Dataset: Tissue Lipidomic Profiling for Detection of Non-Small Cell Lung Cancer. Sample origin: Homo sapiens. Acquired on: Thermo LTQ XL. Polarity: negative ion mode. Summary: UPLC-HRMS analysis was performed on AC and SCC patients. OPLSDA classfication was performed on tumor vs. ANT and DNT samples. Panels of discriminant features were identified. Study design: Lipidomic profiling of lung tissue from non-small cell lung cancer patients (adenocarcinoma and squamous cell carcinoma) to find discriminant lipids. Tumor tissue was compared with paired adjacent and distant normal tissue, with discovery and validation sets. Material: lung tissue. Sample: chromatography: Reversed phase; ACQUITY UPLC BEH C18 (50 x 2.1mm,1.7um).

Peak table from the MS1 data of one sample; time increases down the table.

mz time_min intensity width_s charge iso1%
147.0299 9.28 7.5e4 6 - -
767.5896 9.28 5.3e4 19 - -
874.6748 9.30 7.4e4 20 - -
187.0411 9.32 5.3e4 35 - -
866.6294 9.34 8.8e4 27 - -
145.0032 9.34 6.8e4 26 - -
840.6136 9.36 5.3e5 22 1 46
323.0792 9.38 1.8e5 93 - -
1027.6579 9.38 7.1e4 33 - -
307.0670 9.38 5.7e4 15 - -
237.0414 9.38 5.2e4 36 - -
814.5982 9.40 1.7e5 19 1 36
322.0831 9.40 6.1e4 63 - -
852.5755 9.40 5.9e4 31 - -
872.5648 9.40 5.5e4 22 - -
297.2435 9.42 5.5e4 49 - -
198.0776 9.44 5.3e4 28 - -
289.0726 9.45 1.2e5 71 - -
290.0689 9.53 4.1e5 76 1 13
1084.7007 9.53 6.9e4 27 - -
118.0285 9.53 6.5e4 34 - -
674.5137 9.55 8.1e5 22 1 41
738.5445 9.55 1.8e5 19 1 43
872.6590 9.55 6.8e4 19 - -
190.0249 9.55 5.3e4 8 - -
792.5542 9.57 2.7e5 18 1 47
892.6442 9.57 6.7e4 19 - -
124.0391 9.57 6.1e4 76 - -
844.6081 9.59 1.2e5 12 1 45
346.1774 9.59 5.7e4 81 - -
202.0615 9.59 5.3e4 11 - -
134.0460 9.61 6.5e4 134 - -
171.1017 9.61 6.1e4 93 - -
1110.6697 9.61 5.4e4 18 - -
260.0580 9.63 1.1e5 64 - -
794.5695 9.63 8.1e4 25 - -
1015.6537 9.63 6.0e4 28 - -
164.0343 9.65 6.2e4 50 - -
149.0233 9.65 5.9e4 284 - -
819.5366 9.67 8.4e4 27 - -
117.0194 9.67 7.1e4 9 - -
1016.6707 9.67 6.3e4 30 - -
771.5662 9.69 6.2e4 18 - -
369.1212 9.69 5.2e4 14 - -
1044.6529 9.71 1.0e5 30 - -
871.6565 9.71 9.1e4 27 - -
209.0824 9.71 6.6e4 29 - -
950.6346 9.71 6.0e4 15 - -
882.6128 9.73 6.1e5 20 1 53
1135.7096 9.73 1.1e5 20 - -
1085.6980 9.73 1.1e5 19 1 82
986.6503 9.73 6.1e4 15 - -
833.5193 9.73 5.5e4 23 - -
777.5643 9.75 7.0e5 22 - -
1092.6612 9.75 4.0e5 30 1 65
818.5334 9.75 1.5e5 27 - -
156.0304 9.75 6.4e4 48 - -
946.6308 9.75 5.9e4 13 - -
227.0569 9.75 5.3e4 32 - -
730.5396 9.77 3.0e5 23 - -
1043.6487 9.77 2.7e5 29 - -
244.0673 9.77 2.6e5 85 - -
249.9778 9.77 7.7e4 9 - -
598.5422 9.77 6.2e4 19 - -
768.5177 9.79 1.1e5 19 - -
1136.7140 9.79 1.1e5 16 - -
866.5912 9.79 1.0e5 40 1 47
311.1689 9.79 5.9e4 16 - -
775.9525 9.81 3.3e5 19 2 88
219.0455 9.81 3.0e5 190 - -
1009.6488 9.81 6.2e4 32 1 69
134.8934 9.81 6.0e4 55 - -
877.5833 9.81 5.5e4 14 - -
1042.6452 9.83 4.1e5 30 - -
731.5440 9.83 1.4e5 19 - -
226.0365 9.83 8.4e4 334 - -
1006.6528 9.83 8.2e4 15 1 69
796.9589 9.83 7.7e4 6 - -
117.0193 9.83 7.3e4 9 - -
793.5834 9.83 6.6e4 17 - -
123.0551 9.83 5.6e4 72 - -
275.0691 9.83 5.2e4 53 - -
816.6127 9.84 3.9e5 25 1 52
772.5501 9.84 2.3e5 19 1 37
308.9842 9.84 7.9e4 64 - -
666.0600 9.84 5.7e4 8 - -
188.0093 9.84 5.2e4 26 - -
682.5162 9.86 5.7e4 9 - -
201.0410 9.88 9.9e4 98 - -
208.0257 9.88 5.6e4 81 - -
405.1083 9.90 1.5e5 44 1 28
318.7374 9.90 1.2e5 46 - -
255.8437 9.90 8.8e4 94 - -
763.9477 9.92 1.1e5 19 - -
228.7982 9.92 6.9e4 94 - -
226.8008 9.94 2.8e5 94 - -
316.7391 9.94 2.5e5 87 - -
469.0213 9.94 1.7e5 23 - -
378.0892 9.94 1.1e5 24 - -
123.0074 9.94 9.6e4 293 - -
762.9447 9.96 2.7e5 19 2 79
676.5284 9.96 1.0e5 15 - -
117.0194 9.96 7.4e4 14 - -
648.9147 9.96 6.2e4 30 - -
976.6408 9.98 4.3e5 41 - -
681.5128 9.98 1.0e5 17 - -
531.1737 9.98 9.7e4 20 - -
165.9051 10.00 1.0e5 117 - -
216.0126 10.00 8.8e4 125 - -
196.0508 10.00 6.9e4 30 - -
868.6449 10.00 6.3e4 19 - -
175.0504 10.00 5.3e4 63 - -
221.1541 10.02 6.0e4 15 - -
666.0602 10.02 5.5e4 6 - -
978.6466 10.04 8.5e4 38 - -
299.9191 10.04 7.4e4 69 - -
1176.7654 10.04 5.4e4 11 - -
125.0231 10.06 5.5e4 74 - -
904.6228 10.10 6.6e4 14 - -
237.0414 10.10 5.4e4 84 - -
197.0822 10.12 5.4e4 16 - -
852.5770 10.12 5.4e4 16 - -
224.8030 10.14 4.7e5 104 - -
249.9779 10.14 1.7e5 8 - -
235.9258 10.14 1.2e5 10 - -
874.5796 10.14 1.1e5 15 1 53
136.8618 10.14 1.0e5 15 - -
165.0193 10.14 7.8e4 244 - -
117.0195 10.16 7.8e4 12 - -
746.5709 10.18 7.3e4 6 - -
140.0705 10.19 8.5e5 6 - -
1068.6594 10.19 1.2e5 38 1 64
909.6278 10.19 1.2e5 23 - -
603.5135 10.19 1.0e5 22 - -
788.5782 10.19 8.0e4 21 - -
743.6065 10.19 7.7e4 24 - -
373.1415 10.19 6.0e4 47 - -
600.5137 10.21 7.5e5 24 1 42
692.4488 10.21 1.5e5 27 - -
269.2122 10.21 6.9e4 207 - -
145.0032 10.21 6.0e4 86 - -
1026.6565 10.21 5.8e4 19 - -
190.0614 10.21 5.6e4 89 - -
148.0141 10.21 5.5e4 65 - -
764.5556 10.23 1.5e5 20 1 64
649.5533 10.23 6.3e4 20 - -
564.5361 10.25 6.7e4 26 - -
115.0387 10.25 5.9e4 6 - -
680.5366 10.27 2.2e5 24 1 23
871.6179 10.27 7.2e4 31 - -
756.5555 10.27 6.3e4 37 - -
275.0401 10.27 5.3e4 14 - -
602.5097 10.29 2.6e5 26 - -
806.6356 10.29 6.4e4 15 - -
774.5695 10.29 5.9e4 6 - -
985.6478 10.29 5.5e4 16 - -
1010.6611 10.33 1.7e5 21 - -
199.0618 10.33 1.2e5 204 - -
998.6250 10.33 6.1e4 9 - -
153.0294 10.33 6.1e4 133 - -
823.5831 10.33 5.8e4 27 - -
297.2435 10.33 5.4e4 194 - -
822.5800 10.33 5.4e4 30 - -
225.0776 10.33 5.2e4 78 - -
977.6448 10.35 2.6e5 43 - -
908.6244 10.35 2.0e5 27 - -
629.5388 10.35 1.1e5 30 - -
289.0555 10.35 9.5e4 83 - -
772.5886 10.35 8.5e4 33 - -
117.0191 10.35 8.4e4 13 - -
194.0352 10.35 6.6e4 266 - -
132.0290 10.35 5.2e4 13 - -
773.5337 10.35 5.2e4 21 - -
222.0779 10.35 5.2e4 10 - -
140.0705 10.37 8.6e5 174 - -
1084.7015 10.37 1.0e5 20 1 75
1011.6650 10.39 1.2e5 20 - -
212.0459 10.39 7.5e4 324 - -
845.6332 10.39 6.2e4 37 - -
192.0306 10.39 5.8e4 36 - -
831.6515 10.41 2.4e5 33 - -
900.5953 10.41 1.4e5 28 1 70
796.6401 10.41 1.0e5 16 - -
954.5996 10.41 5.4e4 16 - -
704.5457 10.43 6.0e5 26 - -
251.0351 10.43 6.5e4 50 - -
923.6487 10.45 1.6e5 33 1 36
795.6396 10.45 1.1e5 24 - -
636.5580 10.47 7.8e5 22 - -
662.5739 10.47 5.6e5 27 - -
653.5483 10.47 4.4e5 23 1 42
626.5290 10.47 2.2e5 17 - -
856.6077 10.47 1.2e5 48 - -
638.5647 10.47 9.3e4 20 - -
706.5523 10.47 8.0e4 21 - -
897.6319 10.47 6.3e4 39 - -
1026.6555 10.49 5.5e4 9 - -
117.0194 10.51 8.1e4 22 - -
637.5613 10.52 3.6e5 23 - -
705.5490 10.52 2.7e5 24 - -
663.5772 10.52 2.6e5 29 1 25
1014.7129 10.52 1.9e5 19 1 60
652.5449 10.52 1.4e5 23 - -
843.6356 10.52 5.8e4 46 - -
648.9150 10.52 5.7e4 8 - -
679.5640 10.54 3.1e5 30 1 48
203.0565 10.54 5.3e4 48 - -
199.0254 10.56 5.8e4 69 - -
730.5622 10.58 4.4e5 27 1 47
206.0464 10.58 6.4e4 265 - -
788.5769 10.58 5.4e4 8 - -
115.0387 10.58 5.3e4 14 - -
112.9882 10.58 5.2e4 12 - -
152.0342 10.60 7.2e4 309 - -
746.5133 10.62 5.2e4 15 - -
936.6398 10.64 5.8e4 11 - -
858.6243 10.66 4.5e5 35 1 51
705.5798 10.66 3.9e5 30 1 47
688.5895 10.68 8.9e5 36 1 52
756.5771 10.68 7.0e5 27 1 50
868.6512 10.68 1.5e5 25 - -
842.6336 10.68 1.1e5 37 - -
131.0701 10.68 5.3e4 34 - -
271.1036 10.70 6.8e4 44 - -
275.0401 10.70 5.2e4 50 - -
770.4965 10.72 5.5e4 29 - -
204.9563 10.74 5.8e4 172 - -
209.0825 10.74 5.7e4 45 - -
885.6436 10.76 6.2e4 26 - -
205.0512 10.76 6.0e4 163 - -
112.9881 10.76 5.3e4 8 - -
881.6765 10.78 6.7e4 34 - -
753.5641 10.80 4.6e5 27 - -
179.0352 10.80 6.2e4 220 - -
1094.6737 10.86 7.3e4 26 - -
117.0195 10.87 7.9e4 16 - -
891.5974 10.87 6.0e4 29 - -
210.0777 10.87 5.9e4 189 - -
754.5676 10.89 1.2e5 29 - -
718.5401 10.91 2.2e5 22 1 48
599.5290 10.93 7.8e4 23 - -
156.0303 10.93 5.6e4 76 - -
674.5137 10.95 5.3e4 26 - -
626.5492 10.97 2.4e5 26 1 36
715.5484 10.97 1.8e5 26 - -
208.0257 10.97 5.4e4 135 - -
764.5543 10.99 7.6e4 22 1 69
677.5459 11.01 6.5e5 21 1 30
117.0193 11.01 7.4e4 13 - -
118.9912 11.01 5.2e4 26 - -
196.0622 11.03 1.0e5 223 - -
714.5450 11.05 3.9e5 29 - -
817.6170 11.05 1.4e5 28 - -
130.0497 11.05 5.5e4 35 - -
800.6268 11.07 1.9e5 29 - -
820.5841 11.09 2.0e5 28 1 57
232.9879 11.09 8.0e4 275 - -
1086.6723 11.11 3.6e5 22 1 54
926.6355 11.13 1.9e5 27 1 62
960.6470 11.15 1.1e5 49 - -
801.6303 11.15 1.0e5 19 - -
163.0027 11.19 6.8e4 315 - -
136.0392 11.19 6.4e4 265 - -
714.5092 11.19 5.7e4 34 - -
680.5442 11.21 1.8e5 39 1 51
961.6502 11.21 6.9e4 53 - -
602.5291 11.21 5.7e4 15 - -
818.6208 11.23 5.8e4 18 - -
143.0702 11.23 5.7e4 100 - -
612.5579 11.24 2.6e5 22 1 44
117.0194 11.24 8.4e4 15 - -
920.6451 11.24 7.9e4 37 - -
842.5926 11.26 7.9e5 32 1 51
852.6577 11.26 1.5e5 26 1 65
112.9883 11.26 5.6e4 13 - -
770.5711 11.28 2.4e5 60 - -
769.9525 11.28 1.3e5 23 2 111
629.5485 11.28 1.2e5 19 1 33
806.6467 11.28 7.8e4 22 - -
842.6304 11.30 7.8e4 41 - -
826.6425 11.34 7.8e4 23 - -
805.6423 11.36 1.9e5 25 - -
771.5745 11.38 1.2e5 52 1 35
869.6474 11.38 1.0e5 26 1 56
308.9842 11.38 9.5e4 125 - -
307.0669 11.40 6.6e4 202 - -
237.0414 11.40 5.3e4 124 - -
117.0194 11.42 6.9e4 8 - -
137.0344 11.44 1.3e5 182 - -
112.9882 11.44 5.2e4 15 - -
911.6507 11.48 5.3e4 15 - -
858.6792 11.50 1.4e5 29 1 34
796.5864 11.50 1.2e5 28 1 53
866.5925 11.52 1.3e5 27 - -
147.0552 11.52 1.2e5 177 - -
125.0344 11.54 6.6e4 164 - -
877.6933 11.54 5.8e4 34 - -
114.9885 11.54 5.2e4 20 - -
875.6869 11.56 3.5e5 34 - -
868.6090 11.56 1.9e5 34 1 56
894.6289 11.56 5.5e4 28 - -
117.0194 11.60 7.5e4 18 - -
171.1017 11.60 6.9e4 103 - -
867.5958 11.60 6.6e4 42 - -
641.5482 11.62 1.1e5 21 1 49
1120.6928 11.62 9.2e4 25 - -
750.5856 11.63 6.8e4 19 - -
732.5764 11.63 5.4e4 21 - -
664.5895 11.63 5.3e4 20 - -
222.0779 11.65 5.2e4 157 - -
876.6903 11.67 2.0e5 35 - -
692.5462 11.69 2.5e5 20 1 55
624.5579 11.69 2.1e5 25 1 48
186.1127 11.69 7.5e4 112 - -
1121.6964 11.69 6.7e4 28 - -
123.0551 11.69 6.0e4 175 - -
112.9810 11.73 9.4e4 13 - -
846.6247 11.73 6.2e4 43 - -
117.0193 11.75 6.3e4 14 - -
869.6797 11.77 1.8e5 27 1 66
693.5791 11.83 1.7e5 21 1 45
666.5607 11.83 7.7e4 14 - -
849.6713 11.83 7.3e4 26 - -
847.6269 11.83 6.9e4 28 - -
189.0297 11.83 5.8e4 257 - -
106.0397 11.85 2.1e5 253 - -
845.6678 11.87 2.0e5 46 - -
667.5641 11.87 7.0e4 27 - -
112.9883 11.87 6.7e4 22 - -
725.6052 11.87 5.3e4 26 - -
776.6026 11.89 1.4e5 22 1 43
112.9802 11.89 7.8e4 123 - -
745.5857 11.89 6.2e4 7 - -
708.6157 11.89 5.5e4 19 - -
676.5896 11.91 3.3e5 21 1 48
650.5739 11.91 1.3e5 25 1 46
718.5629 11.91 1.1e5 21 1 62
200.0822 11.91 6.1e4 118 - -
792.6132 11.93 4.6e5 24 1 51
112.9882 11.93 7.1e4 5 - -
114.9885 11.93 6.3e4 92 - -
135.0552 11.97 1.0e5 167 - -
144.0443 11.97 8.6e4 269 - -
210.0414 11.97 6.1e4 233 - -
175.0503 11.97 6.1e4 182 - -
873.6739 11.99 1.8e5 28 - -
112.9802 12.01 8.0e4 12 - -
117.0195 12.01 7.7e4 13 - -
219.0409 12.01 6.2e4 39 - -
159.0553 12.03 8.6e4 168 - -
894.6624 12.03 5.2e4 18 - -
888.6796 12.05 8.9e4 25 1 66
118.0285 12.05 6.2e4 187 - -
225.0776 12.07 6.3e4 94 - -
139.0501 12.10 5.6e4 166 - -
657.5129 12.12 1.1e5 26 - -
120.0190 12.14 1.3e5 166 - -
164.0455 12.14 9.5e4 172 - -
819.6307 12.14 7.9e4 34 - -
117.0194 12.14 7.8e4 12 - -
868.6466 12.14 6.1e4 25 - -
725.5005 12.14 6.1e4 21 - -
208.0621 12.16 6.6e4 103 - -
112.9883 12.16 5.9e4 11 - -
289.0727 12.18 6.1e4 74 - -
148.0141 12.18 6.1e4 149 - -
818.6276 12.20 1.1e5 33 - -
706.6005 12.20 6.7e4 29 - -
275.0403 12.20 6.2e4 82 - -
372.1400 12.22 4.9e5 154 - -
225.0124 12.22 3.1e5 198 - -
172.0507 12.22 2.1e5 266 - -
406.1092 12.22 1.5e5 55 - -
149.0345 12.22 1.3e5 83 - -
774.5875 12.22 1.2e5 26 - -
104.0240 12.22 1.1e5 163 - -
154.0399 12.22 1.0e5 141 - -
191.1070 12.22 8.9e4 190 - -
123.0187 12.22 8.2e4 264 - -
185.0348 12.22 7.6e4 250 - -
532.1775 12.22 7.2e4 129 - -
212.0571 12.22 6.8e4 236 - -
236.0573 12.22 6.7e4 263 - -
180.0558 12.22 6.6e4 209 - -
134.8934 12.22 6.5e4 44 - -
331.0663 12.22 6.5e4 23 - -
426.1256 12.24 2.5e5 82 1 22
160.0506 12.24 2.3e5 257 - -
170.8323 12.24 1.4e5 46 - -
198.0665 12.24 8.5e4 193 - -
185.0817 12.24 6.6e4 174 - -
202.0615 12.24 6.3e4 156 - -
370.1404 12.26 8.8e5 160 - -
185.0460 12.26 2.1e5 204 - -
470.1265 12.26 1.6e5 74 - -
733.5445 12.26 1.2e5 22 - -
174.0663 12.26 1.1e5 205 - -
184.0620 12.26 1.1e5 158 - -
299.9191 12.26 9.8e4 116 - -
723.5895 12.26 9.0e4 22 - -
